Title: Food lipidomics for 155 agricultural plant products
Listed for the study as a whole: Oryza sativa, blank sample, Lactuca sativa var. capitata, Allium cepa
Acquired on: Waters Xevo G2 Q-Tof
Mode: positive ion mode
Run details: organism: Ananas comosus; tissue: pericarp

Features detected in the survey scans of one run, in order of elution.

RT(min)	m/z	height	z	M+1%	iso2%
10.17	986.8814	6.0e2	-	-	-
10.17	151.0996	4.7e2	-	-	-
10.18	399.4003	7.8e2	-	-	-
10.18	392.2858	5.3e2	-	-	-
10.18	114.0913	4.6e2	-	-	-
10.18	1059.0211	4.0e2	-	-	-
10.19	873.8098	5.1e2	-	-	-
10.19	1025.9399	3.9e2	-	-	-
10.20	871.5825	5.0e2	-	-	-
10.20	183.1485	5.0e2	-	-	-
10.20	392.2926	4.7e2	-	-	-
10.20	795.7756	4.3e2	-	-	-
10.20	716.5230	4.2e2	-	-	-
10.20	338.3429	3.6e2	-	-	-
10.20	973.8850	5.5e2	-	-	-
10.21	908.8581	9.2e2	1	44	-
10.21	207.1614	7.7e2	-	-	-
10.21	199.1657	4.4e2	-	-	-
10.21	874.8236	3.9e2	-	-	-
10.21	872.8275	7.0e2	-	-	-
10.21	183.1522	4.1e2	-	-	-
10.21	413.2550	4.0e2	-	-	-
10.21	846.7991	7.6e2	1	68	-
10.21	946.8892	5.6e2	-	-	-
10.21	207.1572	5.4e2	-	-	-
10.22	911.8589	4.2e2	-	-	-
10.22	872.8127	3.8e2	-	-	-
10.23	950.8534	1.2e3	-	-	-
10.23	908.8871	3.9e2	-	-	-
10.23	125.1071	4.1e2	-	-	-
10.23	195.1217	3.8e2	-	-	-
10.24	690.5141	6.4e2	-	-	-
10.24	155.1138	5.1e2	-	-	-
10.24	934.8583	4.5e2	-	-	-
10.24	794.7773	8.2e2	-	-	-
10.24	898.8582	4.1e2	-	-	-
10.24	951.8472	1.2e3	-	-	-
10.24	129.1028	5.4e2	-	-	-
10.24	207.1532	5.3e2	-	-	-
10.25	301.2138	6.2e2	-	-	-
10.25	183.1505	5.1e2	-	-	-
10.25	972.8959	6.5e2	-	-	-
10.25	219.1748	4.3e2	-	-	-
10.25	690.5106	4.1e2	-	-	-
10.26	690.4975	5.5e2	-	-	-
10.26	992.8756	5.4e2	-	-	-
10.26	1055.2926	4.4e2	-	-	-
10.27	155.1176	5.3e2	-	-	-
10.27	151.1232	3.8e2	-	-	-
10.28	934.8815	1.0e3	-	-	-
10.28	171.1499	6.8e2	-	-	-
10.28	301.2215	6.3e2	-	-	-
10.28	714.5006	5.5e2	-	-	-
10.28	114.0927	5.0e2	-	-	-
10.28	1056.2857	4.7e2	1	63	-
10.28	102.0918	5.0e2	-	-	-
10.29	149.9352	6.9e2	-	-	-
10.29	972.8848	6.6e2	-	-	-
10.29	991.8578	6.6e2	-	-	-
10.29	936.8874	4.2e2	-	-	-
10.29	1010.9053	4.1e2	-	-	-
10.29	1054.8106	3.8e2	-	-	-
10.30	285.2204	6.2e2	-	-	-
10.30	695.4630	4.3e2	-	-	-
10.30	167.0347	5.8e2	-	-	-
10.30	129.1047	5.3e2	-	-	-
10.30	908.8600	5.2e2	-	-	-
10.31	1055.2773	8.7e2	-	-	-
10.31	976.8944	6.7e2	-	-	-
10.31	871.5716	5.9e2	1	65	-
10.31	1055.8016	5.5e2	-	-	-
10.31	427.3817	5.1e2	-	-	-
10.31	692.5296	3.6e2	-	-	-
10.32	157.0935	6.0e2	-	-	-
10.32	794.7651	5.8e2	1	79	-
10.32	1052.9624	4.0e2	-	-	-
10.32	692.5205	4.0e2	-	-	-
10.33	796.7755	4.2e2	-	-	-
10.34	171.1458	4.1e2	-	-	-
10.34	137.1059	4.0e2	-	-	-
10.35	151.1190	5.4e2	-	-	-
10.35	183.1428	6.3e2	-	-	-
10.35	279.1631	1.0e3	-	-	-
10.35	1054.7946	5.0e2	-	-	-
10.36	872.5718	4.0e2	-	-	-
10.36	998.9114	7.4e2	-	-	-
10.36	1055.7794	6.6e2	-	-	-
10.36	934.8918	5.0e2	-	-	-
10.36	1054.8117	4.0e2	-	-	-
10.36	974.8902	4.0e2	-	-	-
10.37	158.1528	4.6e2	-	-	-
10.37	922.8674	4.0e2	-	-	-
10.37	301.2158	5.8e2	-	-	-
10.37	183.1547	4.0e2	-	-	-
10.38	371.3173	7.1e2	-	-	-
10.38	114.0925	4.8e2	-	-	-
10.38	1056.7952	4.8e2	-	-	-
10.39	190.9565	8.6e2	-	-	-
10.39	962.9075	5.1e2	-	-	-
10.39	1055.2937	7.9e2	-	-	-
10.40	871.5741	6.2e2	-	-	-
10.40	999.9276	5.5e2	-	-	-
10.40	1056.2907	8.1e2	1	37	-
10.40	988.9124	6.9e2	-	-	-
10.40	219.1742	3.8e2	-	-	-
10.41	784.5949	6.0e2	-	-	-
10.41	716.5124	5.0e2	-	-	-
10.41	963.9107	3.7e2	-	-	-
10.41	964.9072	6.1e2	-	-	-
10.41	888.8510	4.7e2	-	-	-
10.41	1001.9163	4.2e2	-	-	-
10.41	167.0344	4.0e2	-	-	-
10.42	999.8845	5.0e2	-	-	-
10.42	961.8929	1.2e3	1	66	-
10.42	1055.7872	8.7e2	-	-	-
10.42	714.5086	4.1e2	-	-	-
10.42	1324.2022	4.0e2	1	92	-
10.43	149.0247	1.2e3	-	-	-
10.43	149.9371	7.8e2	-	-	-
10.44	927.8737	8.5e2	-	-	-
10.44	975.6978	7.3e2	-	-	-
10.44	128.1079	4.5e2	-	-	-
10.44	960.9066	1.3e3	-	-	-
10.44	1326.0860	8.6e2	-	-	-
10.44	860.8048	6.4e2	-	-	-
10.44	1002.9315	6.0e2	1	75	-
10.44	929.8740	4.0e2	-	-	-
10.44	988.9238	3.9e2	-	-	-
10.44	1363.1965	9.4e2	-	-	-
10.44	929.9021	5.0e2	-	-	-
10.44	129.1036	4.4e2	-	-	-
10.44	167.0310	3.9e2	-	-	-
10.45	1324.1171	4.7e2	-	-	-
10.45	988.8978	4.3e2	-	-	-
10.45	279.1556	4.9e2	-	-	-
10.45	978.7310	4.7e2	-	-	-
10.45	955.8734	3.9e2	-	-	-
10.46	927.8591	1.1e3	1	91	-
10.46	962.8945	4.9e2	-	-	-
10.46	810.7420	4.0e2	-	-	-
10.46	207.1617	3.8e2	-	-	-
10.46	960.8921	1.2e3	-	-	-
10.46	1056.7825	5.8e2	-	-	-
10.46	976.7214	5.1e2	-	-	-
10.46	125.1083	4.9e2	-	-	-
10.46	301.2209	3.9e2	-	-	-
10.46	613.5686	3.9e2	-	-	-
10.47	986.9092	1.6e3	1	52	-
10.47	1002.7294	6.7e2	-	-	-
10.47	929.8830	4.2e2	-	-	-
10.47	279.1647	4.1e2	-	-	-
10.47	1350.1740	3.9e2	1	58	-
10.48	1326.1105	1.2e3	-	-	-
10.48	915.8774	4.6e2	-	-	-
10.48	961.9089	4.6e2	-	-	-
10.48	1362.1723	1.5e3	-	-	-
10.48	188.9604	1.2e3	-	-	-
10.48	915.8627	7.2e2	-	-	-
10.48	1028.9155	6.4e2	-	-	-
10.48	171.1508	5.2e2	-	-	-
10.48	987.8782	4.6e2	-	-	-
10.48	167.0348	3.9e2	-	-	-
10.48	954.9071	1.2e3	-	-	-
10.48	1364.1832	1.1e3	1	35	-
10.48	158.1546	5.3e2	-	-	-
10.48	927.8761	4.8e2	-	-	-
10.49	954.8901	1.3e3	1	44	-
10.49	1004.7316	6.1e2	-	-	-
10.49	940.8709	5.4e2	-	-	-
10.49	718.5430	3.7e2	-	-	-
10.50	953.8792	1.2e3	-	-	-
10.50	1327.1047	1.1e3	1	63	-
10.50	1001.7151	1.0e3	-	-	-
10.50	169.1350	1.0e3	-	-	-
10.50	977.7095	8.8e2	1	89	-
10.50	917.8163	4.0e2	-	-	-
10.50	1003.7335	8.0e2	1	52	-
10.50	954.8690	7.1e2	-	-	-
10.50	1362.0950	4.8e2	-	-	-
10.51	922.8823	5.9e2	1	81	-
10.51	948.8986	4.9e2	-	-	-
10.51	199.1694	3.7e2	-	-	-
10.51	976.8861	1.1e3	-	-	-
10.51	301.2111	5.5e2	-	-	-
10.51	988.9279	4.9e2	-	-	-
10.51	149.9242	3.8e2	-	-	-
10.52	1055.8024	4.3e2	-	-	-
10.52	956.8934	4.1e2	-	-	-
10.52	1028.9368	3.7e2	-	-	-
10.52	871.5768	6.2e2	-	-	-
10.53	948.8708	6.1e2	-	-	-
10.53	690.4927	4.1e2	-	-	-
10.53	977.8883	6.4e2	-	-	-
10.53	976.8668	4.9e2	-	-	-
10.53	1004.7156	4.5e2	-	-	-
10.54	1054.7880	4.7e2	-	-	-
10.54	427.3769	8.4e2	-	-	-
10.54	125.1072	5.7e2	-	-	-
10.54	1056.8048	5.4e2	-	-	-
10.54	118.0878	4.0e2	-	-	-
